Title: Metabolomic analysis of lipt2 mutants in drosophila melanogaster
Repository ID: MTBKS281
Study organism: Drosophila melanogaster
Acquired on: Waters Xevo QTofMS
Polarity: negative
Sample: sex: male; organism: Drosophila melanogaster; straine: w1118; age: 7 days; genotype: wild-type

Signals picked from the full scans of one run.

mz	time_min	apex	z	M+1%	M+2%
238.999	6.45	7.1e0	-	-	-
68.053	6.45	3.0e0	-	-	-
86.059	6.45	2.0e0	-	-	-
73.029	6.46	3.0e1	-	-	-
116.929	6.46	1.4e1	-	-	-
160.932	6.46	1.4e1	-	-	-
144.980	6.46	8.1e0	-	-	-
112.891	6.46	4.1e0	-	-	-
92.928	6.47	7.1e0	-	-	-
128.006	6.47	6.1e0	-	-	-
114.053	6.47	6.1e0	-	-	-
120.923	6.47	5.8e0	-	-	-
201.105	6.47	5.1e0	-	-	-
142.017	6.48	1.4e1	-	-	-
229.161	6.48	3.0e0	-	-	-
190.018	6.50	2.5e1	-	-	-
99.045	6.50	9.1e0	-	-	-
103.039	6.50	6.1e0	-	-	-
120.931	6.50	5.1e0	-	-	-
104.958	6.50	4.1e0	-	-	-
223.015	6.50	3.0e0	-	-	-
144.973	6.51	9.1e0	-	-	-
60.017	6.51	7.1e0	-	-	-
336.972	6.51	3.0e0	-	-	-
137.023	6.52	1.9e1	-	-	-
101.029	6.52	6.4e0	-	-	-
212.002	6.52	3.0e0	-	-	-
120.931	6.53	5.1e0	-	-	-
134.890	6.54	2.2e1	-	-	-
157.988	6.54	1.9e1	-	-	-
134.946	6.54	1.6e1	-	-	-
87.008	6.54	1.4e1	-	-	-
190.974	6.55	1.0e1	-	-	-
304.988	6.57	3.8e1	-	-	-
89.022	6.57	1.9e1	-	-	-
230.984	6.57	1.0e1	-	-	-
342.949	6.57	8.1e0	-	-	-
208.942	6.57	7.9e0	-	-	-
134.767	6.57	7.6e0	-	-	-
289.016	6.58	1.4e1	-	-	-
228.927	6.58	9.1e0	-	-	-
392.121	6.59	7.1e0	-	-	-
101.022	6.59	5.1e0	-	-	-
378.814	6.59	3.0e0	-	-	-
492.803	6.60	3.0e0	-	-	-
193.076	6.61	1.5e1	-	-	-
87.005	6.61	1.4e1	-	-	-
162.941	6.61	3.0e0	-	-	-
202.983	6.62	1.6e1	-	-	-
102.956	6.62	4.1e0	-	-	-
135.430	6.62	4.1e0	-	-	-
109.043	6.62	3.0e0	-	-	-
134.941	6.64	2.1e1	-	-	-
128.957	6.64	1.7e1	-	-	-
195.079	6.64	1.0e1	-	-	-
232.054	6.65	2.7e1	-	-	-
157.993	6.65	2.3e1	-	-	-
144.968	6.65	9.1e0	-	-	-
228.156	6.66	1.2e1	-	-	-
102.959	6.66	1.0e1	-	-	-
184.060	6.67	2.9e1	-	-	-
132.947	6.67	2.5e1	-	-	-
116.009	6.67	1.2e1	-	-	-
376.947	6.67	8.1e0	-	-	-
133.293	6.67	3.0e0	-	-	-
82.061	6.67	2.0e0	-	-	-
130.941	6.68	2.6e1	-	-	-
87.046	6.68	1.9e1	-	-	-
101.933	6.68	5.1e0	-	-	-
125.038	6.68	4.8e0	-	-	-
119.035	6.71	1.7e1	-	-	-
218.002	6.71	6.1e0	-	-	-
85.029	6.72	1.6e1	-	-	-
113.024	6.72	9.7e0	-	-	-
73.033	6.72	5.1e0	-	-	-
134.894	6.73	2.0e1	-	-	-
89.026	6.73	1.8e1	-	-	-
103.041	6.73	1.7e1	-	-	-
130.468	6.73	3.0e0	-	-	-
333.020	6.74	1.7e1	-	-	-
118.928	6.74	1.4e1	-	-	-
184.986	6.74	1.4e1	-	-	-
170.015	6.75	2.0e0	-	-	-
87.010	6.76	1.0e1	-	-	-
136.892	6.76	8.1e0	-	-	-
88.042	6.76	3.0e0	-	-	-
72.943	6.78	2.5e1	-	-	-
204.092	6.78	4.1e0	-	-	-
112.985	6.79	2.4e1	-	-	-
240.967	6.79	7.1e0	-	-	-
283.990	6.79	5.1e0	-	-	-
364.973	6.79	2.0e0	-	-	-
132.947	6.80	2.4e1	-	-	-
144.972	6.80	1.3e1	-	-	-
60.016	6.80	8.1e0	-	-	-
194.084	6.81	1.8e1	-	-	-
134.944	6.81	1.6e1	-	-	-
116.927	6.81	1.3e1	-	-	-
190.020	6.81	7.9e0	-	-	-
102.956	6.81	7.9e0	-	-	-
142.020	6.82	1.2e1	-	-	-
159.934	6.82	5.0e0	-	-	-
234.978	6.82	4.1e0	-	-	-
128.041	6.82	4.1e0	-	-	-
120.927	6.83	8.1e0	-	-	-
96.968	6.83	4.1e0	-	-	-
201.799	6.83	4.1e0	-	-	-
121.030	6.83	3.0e0	-	-	-
116.970	6.85	1.6e1	-	-	-
94.924	6.85	8.1e0	-	-	-
73.030	6.85	3.0e0	-	-	-
128.960	6.86	1.9e1	-	-	-
112.984	6.87	2.1e1	-	-	-
118.931	6.87	1.8e1	-	-	-
118.971	6.87	6.1e0	-	-	-
108.903	6.88	1.8e1	-	-	-
112.042	6.88	1.1e1	-	-	-
119.034	6.90	2.3e1	-	-	-
114.018	6.90	1.8e1	-	-	-
89.023	6.90	1.0e1	-	-	-
162.042	6.90	7.1e0	-	-	-
99.046	6.92	1.4e1	-	-	-
171.064	6.92	1.0e1	-	-	-
72.017	6.92	3.0e0	-	-	-
134.014	6.93	2.0e1	-	-	-
71.016	6.93	6.1e0	-	-	-
116.004	6.94	8.8e0	-	-	-
430.025	6.95	3.6e1	-	-	-
715.105	6.95	3.2e1	-	-	-
71.016	6.95	6.1e0	-	-	-
145.049	6.95	4.1e0	-	-	-
405.040	6.95	2.0e0	-	-	-
96.037	6.96	2.0e0	-	-	-
480.079	6.97	6.1e0	-	-	-
72.944	6.99	3.8e1	-	-	-
70.947	6.99	3.5e1	-	-	-
117.017	7.00	1.3e1	-	-	-
101.023	7.00	7.7e0	-	-	-
134.893	7.01	2.8e1	-	-	-
142.021	7.01	2.0e1	-	-	-
125.042	7.01	7.8e0	-	-	-
74.941	7.02	1.0e1	-	-	-
156.102	7.02	5.1e0	-	-	-
128.959	7.03	1.9e1	-	-	-
112.984	7.03	1.8e1	-	-	-
102.955	7.03	5.1e0	-	-	-
313.948	7.04	2.0e0	-	-	-
112.896	7.06	6.1e0	-	-	-
571.853	7.06	2.0e0	-	-	-
89.025	7.07	1.7e1	-	-	-
194.949	7.07	3.0e0	-	-	-
157.994	7.08	2.4e1	-	-	-
108.901	7.08	2.1e1	-	-	-
200.097	7.08	1.7e1	-	-	-
116.968	7.08	1.5e1	-	-	-
102.959	7.08	8.1e0	-	-	-
219.052	7.08	6.3e0	-	-	-
192.957	7.08	6.1e0	-	-	-
182.076	7.08	2.0e0	-	-	-
186.075	7.09	1.6e1	-	-	-
116.927	7.09	1.5e1	-	-	-
112.038	7.09	1.3e1	-	-	-
134.940	7.09	1.2e1	-	-	-
92.931	7.09	8.1e0	-	-	-
403.016	7.09	3.0e0	-	-	-
118.927	7.10	2.1e1	-	-	-
120.926	7.10	9.1e0	-	-	-
60.014	7.10	7.1e0	-	-	-
187.065	7.10	4.1e0	-	-	-
238.989	7.11	7.1e0	-	-	-
336.968	7.11	6.1e0	-	-	-
104.952	7.11	6.1e0	-	-	-
142.018	7.13	1.3e1	-	-	-
108.904	7.14	2.6e1	-	-	-
116.973	7.14	2.0e1	-	-	-
133.011	7.15	2.7e1	-	-	-
181.071	7.15	2.2e1	-	-	-
88.041	7.15	2.1e1	-	-	-
240.963	7.15	8.3e0	-	-	-
156.031	7.16	2.4e1	-	-	-
144.972	7.16	1.5e1	-	-	-
287.921	7.16	1.1e1	-	-	-
309.972	7.16	8.1e0	-	-	-
157.857	7.16	2.0e0	-	-	-
242.078	7.16	2.0e0	-	-	-
130.050	7.17	3.7e1	-	-	-
247.972	7.17	1.1e1	-	-	-
128.004	7.17	4.1e0	-	-	-
227.068	7.18	3.0e0	-	-	-
71.016	7.20	5.9e0	-	-	-
99.043	7.22	1.0e1	-	-	-
60.017	7.22	7.1e0	-	-	-
105.024	7.22	2.0e0	-	-	-
116.929	7.24	1.7e1	-	-	-
115.006	7.24	1.4e1	-	-	-
131.941	7.24	7.1e0	-	-	-
128.959	7.25	2.8e1	-	-	-
195.812	7.25	1.9e1	-	-	-
110.898	7.25	1.7e1	-	-	-
153.862	7.25	8.1e0	-	-	-
